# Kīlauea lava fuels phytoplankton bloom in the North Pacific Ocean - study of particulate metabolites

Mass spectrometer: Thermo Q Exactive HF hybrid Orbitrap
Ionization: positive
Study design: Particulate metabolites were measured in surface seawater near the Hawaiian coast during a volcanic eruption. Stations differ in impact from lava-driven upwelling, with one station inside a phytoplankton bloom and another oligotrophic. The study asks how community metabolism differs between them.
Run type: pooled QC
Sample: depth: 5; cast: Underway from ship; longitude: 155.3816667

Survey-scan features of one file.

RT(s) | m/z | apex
63 | 195.1228 | 1.1e6
64 | 137.0458 | 2.2e7
64 | 168.0516 | 1.4e6
64 | 159.0277 | 8.7e5
66 | 164.0567 | 1.3e6
67 | 128.1311 | 1.1e6
67 | 174.1365 | 2.0e6
68 | 166.0863 | 4.5e6
68 | 120.0810 | 3.8e6
69 | 285.1445 | 8.3e6
72 | 158.9613 | 1.9e6
72 | 157.0836 | 1.1e6
73 | 137.0458 | 1.1e6
78 | 239.1489 | 8.4e5
79 | 100.0761 | 1.2e6
94 | 196.0829 | 1.0e6
106 | 114.0736 | 9.9e5
113 | 199.9880 | 1.1e6
116 | 120.0238 | 1.0e6
117 | 188.0706 | 2.0e6
117 | 205.0972 | 1.9e6
123 | 149.0233 | 9.2e5
131 | 120.0238 | 1.0e6
133 | 214.0894 | 4.8e7
133 | 95.0496 | 3.7e6
133 | 158.0270 | 2.4e6
133 | 141.0004 | 1.6e6
141 | 120.0238 | 1.1e6
141 | 166.1358 | 1.0e6
142 | 148.1057 | 5.3e7
142 | 165.1324 | 9.1e6
142 | 149.1092 | 5.8e6
142 | 171.9929 | 1.0e6
142 | 147.0996 | 4.0e6
144 | 120.0238 | 1.1e6
148 | 120.0238 | 1.1e6
149 | 120.0238 | 1.0e6
151 | 120.0238 | 1.0e6
156 | 120.0238 | 1.0e6
157 | 178.1338 | 8.8e5
161 | 120.0238 | 1.1e6
162 | 120.0238 | 1.1e6
181 | 120.0238 | 1.1e6
198 | 120.0238 | 9.7e5
204 | 120.0238 | 9.3e5
208 | 120.0238 | 8.8e5
212 | 120.0238 | 9.0e5
218 | 199.9879 | 1.1e6
225 | 199.9879 | 1.2e6
237 | 199.9879 | 1.2e6
253 | 199.9879 | 1.3e6
255 | 383.1530 | 2.5e6
268 | 199.9879 | 1.3e6
288 | 199.9879 | 1.3e6
289 | 95.0496 | 1.3e6
297 | 182.1082 | 1.2e6
297 | 181.1019 | 7.5e6
297 | 134.0903 | 1.9e6
297 | 135.0966 | 1.2e6
297 | 151.0546 | 9.5e5
297 | 171.5679 | 9.1e5
298 | 133.0840 | 9.6e5
298 | 180.0958 | 9.2e5
301 | 199.9879 | 1.3e6
321 | 188.0617 | 2.7e6
321 | 95.0496 | 1.4e6
321 | 171.1492 | 8.4e5
322 | 118.0654 | 6.1e6
325 | 199.9879 | 1.2e6
336 | 143.0396 | 2.1e6
340 | 199.9879 | 1.1e6
366 | 199.9879 | 1.1e6
386 | 94.0456 | 1.4e6
386 | 123.0405 | 8.7e5
390 | 200.1465 | 1.5e6
393 | 97.9918 | 4.0e6
399 | 154.9902 | 4.7e6
444 | 145.0352 | 2.7e6
458 | 246.2428 | 2.4e6
478 | 226.1801 | 8.9e5
495 | 182.1360 | 1.3e6
512 | 194.1176 | 1.4e6
513 | 102.5359 | 2.2e6
533 | 274.2740 | 1.2e6
539 | 314.1849 | 1.2e6
543 | 196.0168 | 8.7e5
544 | 274.2738 | 6.7e7
544 | 111.0394 | 4.9e6
544 | 208.0394 | 3.2e6
544 | 173.0302 | 1.4e6
544 | 110.0203 | 7.0e6
545 | 230.2478 | 2.4e6
549 | 102.0342 | 2.3e7
555 | 290.2690 | 1.3e6
561 | 272.2585 | 9.8e5
568 | 139.0179 | 1.1e7
592 | 180.0444 | 2.7e6
609 | 302.3053 | 3.0e6
615 | 277.1799 | 1.3e6
627 | 123.0489 | 1.7e6
